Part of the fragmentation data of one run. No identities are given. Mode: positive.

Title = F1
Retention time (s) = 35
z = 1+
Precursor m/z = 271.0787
#m/z, I %
84.960, 23
116.072, 6
130.088, 6
185.042, 86
186.047, 6
186.994, 11
192.911, 27
205.005, 11
210.925, 14
219.020, 5
220.906, 19
227.106, 5
230.982, 20
238.920, 10
248.901, 20
248.996, 15
266.915, 13
271.079, 100

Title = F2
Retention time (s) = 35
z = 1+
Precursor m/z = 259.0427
#m/z, I %
84.045, 3
84.960, 3
86.097, 9
132.103, 3
137.024, 3
143.120, 9
196.033, 2
197.131, 6
200.094, 2
213.971, 2
214.109, 3
219.021, 6
237.909, 20
242.131, 3
242.150, 11
243.137, 2
255.922, 3
259.042, 100

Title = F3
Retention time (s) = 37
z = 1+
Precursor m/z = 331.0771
#m/z, I %
85.029, 8
86.097, 5
151.041, 3
153.057, 9
169.026, 11
169.047, 36
170.052, 3
170.083, 9
171.063, 100
185.045, 7
197.132, 2
244.998, 2
308.904, 7

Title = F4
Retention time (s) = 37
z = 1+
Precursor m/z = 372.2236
#m/z, I %
103.070, 7
103.077, 24
116.072, 9
130.051, 5
131.934, 6
142.052, 5
165.113, 100
166.052, 10
203.053, 6
211.061, 36
281.162, 6
286.918, 7

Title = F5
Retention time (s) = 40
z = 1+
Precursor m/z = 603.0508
#m/z, I %
155.002, 7
157.017, 6
173.012, 15
175.028, 14
186.991, 14
201.007, 47
205.002, 7
219.018, 69
226.986, 8
237.028, 13
244.997, 67
246.000, 6
263.007, 100
264.010, 8
371.029, 8
415.018, 37
416.021, 8
433.030, 6

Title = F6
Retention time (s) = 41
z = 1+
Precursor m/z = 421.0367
#m/z, I %
111.009, 4
139.003, 20
153.020, 14
157.015, 4
179.029, 12
189.014, 27
207.024, 39
218.991, 10
233.004, 100
234.010, 8
251.014, 22
259.021, 6
302.984, 10
312.998, 7
356.988, 4
369.011, 3
371.006, 7
389.017, 7

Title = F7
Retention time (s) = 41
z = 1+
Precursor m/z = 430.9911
#m/z, I %
90.948, 32
104.963, 49
122.974, 27
132.958, 21
140.068, 36
170.974, 44
172.990, 64
184.956, 18
188.985, 21
198.972, 17
201.007, 40
202.964, 19
216.980, 83
219.018, 59
244.996, 66
263.007, 100
266.995, 24
310.984, 19

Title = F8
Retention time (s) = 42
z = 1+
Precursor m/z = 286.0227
#m/z, I %
130.982, 6
155.002, 14
158.996, 5
164.034, 6
173.012, 26
175.028, 9
182.999, 7
186.991, 17
201.007, 22
205.002, 11
219.018, 38
226.986, 6
237.028, 10
244.997, 69
246.004, 6
263.007, 100
264.011, 10
281.019, 5

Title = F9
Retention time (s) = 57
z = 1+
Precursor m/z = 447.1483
#m/z, I %
140.070, 12
203.056, 4
259.082, 2
340.392, 3
347.095, 85
348.099, 15
447.147, 100

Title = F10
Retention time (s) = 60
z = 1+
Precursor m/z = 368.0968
#m/z, I %
90.099, 4
140.070, 4
146.062, 4
153.909, 4
185.043, 27
206.043, 100
207.048, 8
207.065, 6
208.037, 4
247.108, 4
250.942, 7
368.095, 43

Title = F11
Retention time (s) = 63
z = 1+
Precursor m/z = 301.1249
#m/z, I %
85.029, 14
86.097, 8
89.061, 4
95.050, 3
97.029, 6
112.028, 4
112.077, 4
136.063, 5
140.071, 27
182.083, 7
204.936, 4
232.932, 6
256.887, 6
261.059, 22
279.068, 5
301.125, 100

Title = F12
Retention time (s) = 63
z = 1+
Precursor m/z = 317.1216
#m/z, I %
86.097, 8
93.104, 6
97.066, 7
104.058, 5
125.128, 6
155.068, 61
185.044, 28
249.065, 31
267.886, 7
317.121, 100

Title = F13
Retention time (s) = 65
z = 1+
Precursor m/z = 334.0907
#m/z, I %
130.085, 2
136.999, 2
137.061, 11
146.939, 2
153.941, 2
155.072, 4
334.090, 100

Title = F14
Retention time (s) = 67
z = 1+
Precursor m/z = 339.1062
#m/z, I %
94.945, 2
143.072, 3
161.083, 2
177.053, 100
178.058, 11
179.071, 2
185.046, 2
219.021, 12
237.029, 16
254.248, 2
265.317, 2
339.105, 30

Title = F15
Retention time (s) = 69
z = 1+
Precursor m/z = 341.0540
#m/z, I %
98.975, 14
116.986, 15
128.987, 9
143.003, 4
143.072, 9
161.083, 16
170.998, 9
177.054, 4
179.071, 8
219.018, 79
220.024, 4
237.028, 100
238.036, 10
255.042, 8
313.058, 18
319.031, 13
331.074, 8
341.055, 26

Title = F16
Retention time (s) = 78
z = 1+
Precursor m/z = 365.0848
#m/z, I %
85.030, 5
90.977, 20
92.084, 5
112.851, 5
129.994, 5
136.063, 11
149.026, 5
184.032, 6
185.042, 100
186.048, 10
188.072, 6
203.034, 19
205.049, 24
323.065, 6
347.097, 30

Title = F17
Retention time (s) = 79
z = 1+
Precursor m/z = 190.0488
#m/z, I %
84.961, 6
85.029, 10
97.029, 7
98.956, 3
105.963, 29
116.966, 36
119.018, 14
121.968, 6
128.023, 16
133.066, 6
138.988, 5
139.982, 57
149.954, 5
154.971, 5
166.984, 16
167.977, 100
168.980, 3
190.052, 3

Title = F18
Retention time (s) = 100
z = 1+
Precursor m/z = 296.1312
#m/z, I %
81.071, 2
84.960, 8
117.091, 3
136.063, 4
145.029, 2
158.930, 4
176.941, 5
177.055, 45
178.061, 6
186.924, 3
204.933, 10
214.921, 5
222.947, 5
232.928, 44
234.092, 5
234.112, 100
235.116, 18
250.943, 28

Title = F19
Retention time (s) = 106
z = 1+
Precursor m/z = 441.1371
#m/z, I %
85.030, 1
127.039, 1
140.070, 2
169.048, 2
169.976, 1
192.039, 17
193.049, 4
245.104, 1
271.084, 7
410.122, 2
411.132, 5
441.136, 100

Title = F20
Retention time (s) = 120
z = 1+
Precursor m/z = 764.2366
#m/z, I %
85.029, 6
97.029, 2
110.060, 3
122.060, 2
123.044, 3
127.039, 2
138.055, 5
166.050, 93
167.053, 7
194.045, 100
195.048, 10
212.055, 63
213.059, 7
294.028, 3
447.347, 3

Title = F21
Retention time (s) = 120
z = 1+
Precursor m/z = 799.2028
#m/z, I %
169.047, 3
185.042, 84
186.046, 6
191.055, 15
203.053, 18
209.985, 2
218.043, 4
231.048, 50
232.051, 4
246.037, 3
266.981, 3
396.090, 15
397.093, 3
409.099, 3
426.101, 100
427.104, 20
428.107, 2
495.083, 2

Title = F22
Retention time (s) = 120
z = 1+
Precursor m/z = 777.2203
#m/z, I %
95.049, 3
110.060, 4
123.044, 5
137.047, 6
138.055, 4
153.054, 5
166.050, 85
167.053, 8
181.037, 12
194.045, 100
195.048, 10
196.061, 58
197.064, 6
212.055, 33
213.059, 4
224.055, 90
225.059, 12
242.066, 19

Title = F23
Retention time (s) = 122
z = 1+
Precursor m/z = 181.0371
#m/z, I %
90.948, 3
95.013, 6
111.968, 3
113.964, 41
131.974, 17
137.011, 12
138.055, 3
139.981, 3
140.034, 3
140.069, 4
141.959, 7
146.017, 14
159.969, 8
165.036, 4
166.014, 75
166.050, 4
167.017, 7
181.037, 100

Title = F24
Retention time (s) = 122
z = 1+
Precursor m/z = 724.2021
#m/z, I %
185.042, 71
186.047, 3
191.055, 17
203.056, 14
218.044, 2
231.048, 34
232.053, 2
246.040, 3
426.101, 100
427.104, 23

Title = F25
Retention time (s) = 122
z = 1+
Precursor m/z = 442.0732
#m/z, I %
97.029, 7
131.073, 7
163.114, 6
185.042, 35
206.045, 11
227.131, 6
245.143, 30
246.145, 7
258.942, 5
279.122, 14
281.107, 15
281.135, 100
282.137, 24
296.065, 7
300.041, 8
353.995, 5
434.128, 5
442.077, 8

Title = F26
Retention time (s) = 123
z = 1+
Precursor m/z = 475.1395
#m/z, I %
85.029, 3
140.070, 3
161.061, 1
185.042, 9
185.083, 1
193.047, 39
194.051, 5
203.056, 4
207.066, 4
225.053, 3
225.074, 49
226.077, 6
313.089, 7
347.095, 9
355.105, 1
387.127, 21
388.130, 4
475.140, 100

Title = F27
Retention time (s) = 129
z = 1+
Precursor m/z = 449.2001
#m/z, I %
119.050, 4
149.060, 2
151.076, 4
167.070, 5
177.055, 3
179.070, 4
181.088, 2
191.070, 3
205.086, 6
209.081, 9
215.126, 14
287.059, 3
287.146, 100
288.150, 19
449.200, 7

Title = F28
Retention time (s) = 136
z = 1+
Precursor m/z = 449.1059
#m/z, I %
91.055, 4
119.049, 12
149.060, 8
151.075, 12
161.062, 6
167.070, 13
177.055, 9
179.071, 9
181.086, 6
187.075, 5
191.070, 7
192.039, 29
193.046, 7
205.086, 15
209.081, 30
279.047, 9
419.101, 4
449.105, 100

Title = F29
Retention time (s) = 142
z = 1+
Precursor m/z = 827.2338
#m/z, I %
96.018, 15
97.026, 13
113.021, 15
125.021, 13
128.045, 13
141.052, 14
157.047, 17
169.047, 25
185.042, 36
186.050, 13
230.042, 12
231.048, 31
246.037, 28
266.982, 13
379.088, 37
409.098, 100
410.103, 31
440.117, 28

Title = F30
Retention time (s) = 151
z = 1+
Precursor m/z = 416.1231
#m/z, I %
85.029, 7
97.106, 5
105.071, 10
116.987, 7
133.067, 6
219.021, 11
237.030, 10
253.145, 67
254.148, 21
255.123, 9
255.160, 6
289.101, 21
307.106, 100
308.112, 6
314.123, 6
349.122, 21
404.674, 5

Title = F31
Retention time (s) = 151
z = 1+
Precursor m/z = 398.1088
#m/z, I %
97.029, 4
101.061, 2
113.025, 3
123.009, 2
129.056, 3
141.020, 2
143.035, 3
145.029, 16
151.077, 3
169.013, 5
177.033, 3
177.055, 100
178.058, 11
195.065, 44
196.069, 5
237.110, 4

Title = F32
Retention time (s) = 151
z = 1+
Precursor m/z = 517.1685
#m/z, I %
76.948, 2
85.029, 2
89.060, 2
117.092, 5
127.040, 2
140.070, 9
141.904, 1
161.061, 2
177.057, 1
177.093, 2
205.050, 8
250.085, 9
251.089, 11
289.071, 2
309.029, 2
309.231, 3
517.168, 100

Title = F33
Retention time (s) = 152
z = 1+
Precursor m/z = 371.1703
#m/z, I %
97.029, 3
99.045, 3
124.088, 6
127.040, 8
147.045, 5
185.042, 20
187.039, 3
193.141, 3
201.057, 3
209.009, 3
209.080, 23
209.115, 100
210.122, 11
211.097, 11
211.131, 54
227.019, 7
308.961, 3
371.169, 61

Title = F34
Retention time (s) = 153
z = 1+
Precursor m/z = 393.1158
#m/z, I %
85.029, 16
120.082, 7
127.040, 7
147.081, 100
149.023, 84
150.027, 43
167.035, 9
231.067, 10
231.099, 36
232.101, 8
232.930, 10
233.082, 30
233.118, 20
289.107, 17
322.072, 13
347.069, 12
349.132, 26
365.081, 9

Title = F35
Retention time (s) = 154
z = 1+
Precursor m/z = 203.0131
#m/z, I %
84.960, 16
91.055, 3
116.967, 3
118.024, 6
127.029, 16
139.982, 35
141.026, 50
143.999, 2
146.963, 3
147.046, 2
150.031, 100
158.062, 2
159.039, 8
162.009, 10
163.000, 3
181.953, 2
190.050, 25
198.010, 7

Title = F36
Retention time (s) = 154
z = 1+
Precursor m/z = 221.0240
#m/z, I %
84.960, 6
85.029, 5
87.045, 9
90.977, 100
91.054, 37
105.071, 7
107.050, 5
119.049, 97
135.044, 27
161.098, 6
163.041, 47
163.078, 18
174.987, 5
176.981, 28
178.123, 91
194.993, 5
198.008, 32
199.999, 21

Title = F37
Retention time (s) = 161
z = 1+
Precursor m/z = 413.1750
#m/z, I %
89.060, 4
97.116, 2
104.992, 17
105.071, 4
130.992, 2
133.088, 3
133.102, 5
207.138, 7
233.950, 3
251.125, 100
252.133, 17
253.143, 3
289.104, 35
295.156, 2
301.144, 3
329.097, 18
350.314, 2
413.180, 14

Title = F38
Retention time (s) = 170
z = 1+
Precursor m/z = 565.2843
#m/z, I %
137.061, 2
161.062, 5
331.173, 2
331.209, 50
332.212, 11
403.182, 5
403.230, 100
404.234, 22
405.244, 4
565.283, 25

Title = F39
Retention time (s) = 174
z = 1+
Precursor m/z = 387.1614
#m/z, I %
89.061, 3
166.052, 6
178.122, 3
185.045, 7
205.131, 29
206.137, 2
224.943, 2
225.089, 6
225.110, 100
225.150, 12
226.114, 14
387.161, 30

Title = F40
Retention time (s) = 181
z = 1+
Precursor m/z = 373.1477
#m/z, I %
81.071, 2
90.977, 4
134.004, 2
141.018, 3
152.939, 2
166.052, 14
194.047, 4
194.786, 3
202.110, 2
319.959, 3
373.147, 100

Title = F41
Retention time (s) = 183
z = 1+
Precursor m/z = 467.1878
#m/z, I %
85.029, 6
90.977, 3
97.029, 4
109.029, 4
123.118, 17
127.040, 5
140.069, 6
147.118, 10
165.130, 3
183.141, 4
194.046, 4
223.958, 3
296.869, 3
305.135, 100
306.140, 23
467.188, 39

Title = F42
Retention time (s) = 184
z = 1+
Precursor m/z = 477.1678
#m/z, I %
103.082, 2
171.059, 2
189.114, 2
301.123, 11
342.686, 2
347.104, 11
403.101, 2
477.167, 100

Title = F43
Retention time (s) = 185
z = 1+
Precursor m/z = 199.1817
#m/z, I %
88.969, 21
100.076, 25
106.992, 12
114.972, 11
125.003, 23
125.961, 15
128.951, 100
131.974, 16
135.945, 35
146.961, 70
149.985, 10
153.956, 27
158.003, 13
158.961, 31
159.971, 8
176.974, 11
177.982, 9
199.181, 31

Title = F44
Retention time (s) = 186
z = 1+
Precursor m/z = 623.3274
#m/z, I %
84.921, 2
97.942, 3
140.069, 4
147.987, 3
389.251, 57
390.255, 18
461.272, 100
462.275, 31
551.310, 3
552.774, 3
623.328, 36

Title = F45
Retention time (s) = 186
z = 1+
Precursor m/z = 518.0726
#m/z, I %
89.060, 6
173.986, 4
184.999, 11
198.982, 5
277.028, 4
295.041, 6
366.037, 100
367.039, 19
518.078, 4

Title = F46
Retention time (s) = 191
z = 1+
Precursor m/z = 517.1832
#m/z, I %
140.070, 11
185.001, 8
366.037, 96
367.044, 10
484.692, 6
517.182, 100

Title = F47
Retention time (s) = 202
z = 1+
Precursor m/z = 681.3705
#m/z, I %
89.060, 5
120.878, 5
447.293, 75
448.301, 9
519.313, 100
520.326, 33
609.358, 27
681.368, 81

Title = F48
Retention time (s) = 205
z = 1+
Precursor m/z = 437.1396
#m/z, I %
84.074, 4
89.060, 6
99.118, 4
104.992, 100
130.088, 16
149.024, 12
153.995, 4
174.881, 4
189.089, 40
203.105, 19
231.099, 14
277.146, 17
336.142, 5

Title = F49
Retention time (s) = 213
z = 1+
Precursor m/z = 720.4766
#m/z, I %
99.081, 2
115.077, 14
117.091, 100
118.096, 6
175.133, 47
176.138, 2
233.175, 17
234.180, 2
291.220, 2
309.229, 2
367.275, 3
447.355, 8
541.405, 7

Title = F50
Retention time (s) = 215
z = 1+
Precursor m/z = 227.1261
#m/z, I %
84.960, 38
90.977, 79
102.971, 5
109.102, 5
128.952, 7
143.998, 5
146.963, 7
155.060, 6
158.965, 5
162.008, 27
163.003, 6
163.941, 39
170.082, 28
177.020, 8
181.954, 18
186.958, 8
187.005, 5
227.126, 100

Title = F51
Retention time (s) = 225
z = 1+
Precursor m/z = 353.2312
#m/z, I %
90.977, 2
121.042, 1
124.088, 2
143.095, 2
147.044, 15
148.088, 5
202.112, 1
230.140, 23
231.145, 2
241.114, 2
245.268, 1
248.903, 2
308.904, 8
353.230, 100

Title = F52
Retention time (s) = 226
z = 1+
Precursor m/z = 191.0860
#m/z, I %
100.025, 5
105.070, 20
105.963, 35
107.961, 18
116.966, 31
128.019, 54
133.065, 63
137.169, 4
139.982, 43
140.031, 5
146.031, 6
146.061, 4
149.954, 4
161.062, 17
165.063, 56
167.977, 57
168.027, 6
191.086, 100

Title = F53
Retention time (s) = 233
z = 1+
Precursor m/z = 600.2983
#m/z, I %
81.071, 12
95.086, 6
168.087, 13
209.083, 5
216.059, 4
216.127, 5
231.047, 6
242.124, 4
270.107, 12
275.204, 6
282.152, 25
350.220, 7
368.232, 5
384.179, 18
385.182, 7
453.243, 100
454.244, 36
455.251, 10

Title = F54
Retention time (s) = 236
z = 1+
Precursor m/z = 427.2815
#m/z, I %
81.071, 17
84.081, 6
101.061, 26
123.118, 33
124.030, 4
140.145, 18
145.030, 20
177.055, 35
202.109, 6
224.943, 5
232.928, 28
250.943, 18
258.174, 26
346.978, 9
364.990, 8
380.285, 5
401.418, 4
427.281, 100

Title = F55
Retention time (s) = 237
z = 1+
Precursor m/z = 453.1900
#m/z, I %
77.113, 1
90.977, 2
131.049, 16
137.061, 4
161.061, 7
163.076, 11
250.940, 2
413.269, 12
453.189, 100

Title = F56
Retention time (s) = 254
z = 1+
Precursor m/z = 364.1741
#m/z, I %
76.062, 2
81.071, 3
90.977, 3
123.118, 4
126.054, 3
149.025, 3
162.130, 22
164.032, 3
202.109, 2
240.235, 4
262.216, 6
289.990, 3
304.151, 35
305.155, 3
307.276, 8
311.253, 2
347.190, 3
364.174, 100

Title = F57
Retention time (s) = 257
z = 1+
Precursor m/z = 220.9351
#m/z, I %
87.045, 3
90.977, 100
91.055, 13
105.071, 2
111.969, 2
112.955, 2
119.049, 32
135.046, 13
139.964, 3
145.066, 2
149.061, 3
163.039, 33
163.077, 12
176.982, 3
178.123, 41
180.067, 3
199.999, 4

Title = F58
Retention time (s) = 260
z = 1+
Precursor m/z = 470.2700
#m/z, I %
91.055, 4
105.070, 18
133.065, 28
161.060, 100
162.063, 11
193.086, 44
194.092, 5
233.136, 6
278.190, 38
279.193, 9

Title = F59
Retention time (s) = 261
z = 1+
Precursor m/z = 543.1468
#m/z, I %
115.152, 3
161.062, 12
171.155, 3
374.967, 4
419.003, 3
463.198, 4
486.149, 3
543.146, 100

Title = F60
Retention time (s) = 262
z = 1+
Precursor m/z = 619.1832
#m/z, I %
386.958, 3
404.971, 8
493.199, 3
537.138, 3
555.140, 42
556.142, 14
557.147, 3
573.067, 4
573.151, 100
574.154, 34
575.161, 11

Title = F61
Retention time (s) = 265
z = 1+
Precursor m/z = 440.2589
#m/z, I %
81.070, 3
89.060, 3
90.978, 4
103.055, 13
105.071, 3
131.049, 100
132.054, 13
147.045, 6
163.075, 42
167.072, 4
177.057, 3
241.034, 6
273.060, 3
278.189, 31
279.196, 5

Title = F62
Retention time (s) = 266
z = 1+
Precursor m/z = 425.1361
#m/z, I %
90.977, 10
147.046, 2
220.938, 6
232.929, 9
250.943, 8
258.009, 1
288.925, 2
333.743, 1
345.417, 1
362.892, 1
425.137, 100

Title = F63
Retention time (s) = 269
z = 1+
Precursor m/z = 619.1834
#m/z, I %
111.136, 2
207.197, 2
301.256, 2
386.955, 4
404.968, 7
493.200, 9
521.413, 3
537.140, 9
555.139, 55
556.154, 11
557.144, 5
573.151, 100
574.154, 36
575.164, 10

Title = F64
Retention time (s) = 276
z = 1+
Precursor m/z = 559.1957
#m/z, I %
89.061, 4
90.977, 4
95.095, 3
105.070, 5
107.050, 8
133.065, 27
161.060, 100
162.064, 8
191.073, 16
193.086, 74
194.092, 7
215.069, 5
288.926, 8
357.135, 4
395.154, 16
559.197, 6

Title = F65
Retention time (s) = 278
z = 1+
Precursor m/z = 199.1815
#m/z, I %
83.086, 13
88.969, 23
90.948, 8
100.076, 59
107.951, 11
125.004, 11
125.962, 12
128.951, 100
131.976, 27
135.945, 36
140.072, 6
146.961, 75
149.987, 14
153.958, 25
158.964, 42
159.971, 14
176.974, 17
199.181, 63

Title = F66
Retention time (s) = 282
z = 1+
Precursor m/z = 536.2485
#m/z, I %
89.061, 6
95.081, 3
117.091, 3
131.050, 6
131.087, 21
140.068, 3
144.082, 6
147.046, 11
214.159, 38
215.165, 3
259.271, 3
296.165, 4
299.062, 4
356.189, 13
416.212, 22
476.225, 46
477.237, 19
536.247, 100

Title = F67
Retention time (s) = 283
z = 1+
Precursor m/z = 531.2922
#m/z, I %
98.097, 3
117.071, 12
128.955, 3
129.071, 4
131.086, 48
132.095, 16
133.087, 4
144.083, 18
147.046, 5
214.159, 100
215.163, 20
288.293, 3
454.253, 4
464.790, 3
515.712, 3

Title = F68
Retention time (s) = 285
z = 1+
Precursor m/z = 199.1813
#m/z, I %
83.086, 12
88.969, 16
100.076, 69
107.951, 7
117.960, 10
125.004, 8
125.963, 16
128.951, 100
131.974, 35
135.947, 32
140.072, 15
141.075, 13
146.961, 71
149.987, 15
153.956, 28
158.962, 34
176.974, 17
199.181, 76

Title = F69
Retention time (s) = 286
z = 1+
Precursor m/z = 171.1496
#m/z, I %
83.082, 2
83.087, 13
88.954, 21
89.072, 80
90.075, 4
99.004, 3
106.965, 5
122.021, 27
125.963, 4
130.968, 6
132.006, 8
148.980, 13
149.943, 4
150.017, 44
171.152, 100

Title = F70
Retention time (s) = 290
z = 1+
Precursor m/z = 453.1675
#m/z, I %
453.168, 100

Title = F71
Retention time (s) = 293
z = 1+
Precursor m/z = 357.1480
#m/z, I %
90.978, 22
107.087, 2
109.079, 2
123.118, 3
150.993, 2
220.935, 17
288.926, 9
357.148, 100

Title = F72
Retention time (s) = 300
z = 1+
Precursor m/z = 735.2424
#m/z, I %
131.049, 10
133.065, 9
134.982, 14
147.044, 17
161.060, 22
163.076, 18
169.026, 8
184.073, 33
191.070, 16
193.086, 100
194.090, 13
215.068, 8
223.097, 41
245.078, 12
379.115, 8
571.190, 7
623.500, 10
624.517, 5

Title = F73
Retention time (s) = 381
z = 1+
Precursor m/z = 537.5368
#m/z, I %
281.295, 36
282.249, 6
282.283, 100
283.282, 24
299.305, 24
300.312, 6
537.545, 6

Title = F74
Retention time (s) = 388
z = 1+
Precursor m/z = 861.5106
#m/z, I %
81.070, 3
89.060, 3
117.092, 10
145.029, 14
167.072, 4
177.055, 44
178.060, 4
251.091, 52
252.098, 7
273.073, 38
274.080, 7
277.221, 4
611.442, 10
612.444, 4
667.452, 17
668.476, 9
755.474, 3
861.511, 100

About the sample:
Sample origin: Zea mays with Bacillus subtilis
Instrument: Q-Exactive
Preparation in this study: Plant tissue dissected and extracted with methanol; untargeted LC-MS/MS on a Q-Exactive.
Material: corn plant tissue
Treatment: Bacillus subtilis inoculation
Extract: methanol
Project: Corn-Bacillus Interaction V
Tags: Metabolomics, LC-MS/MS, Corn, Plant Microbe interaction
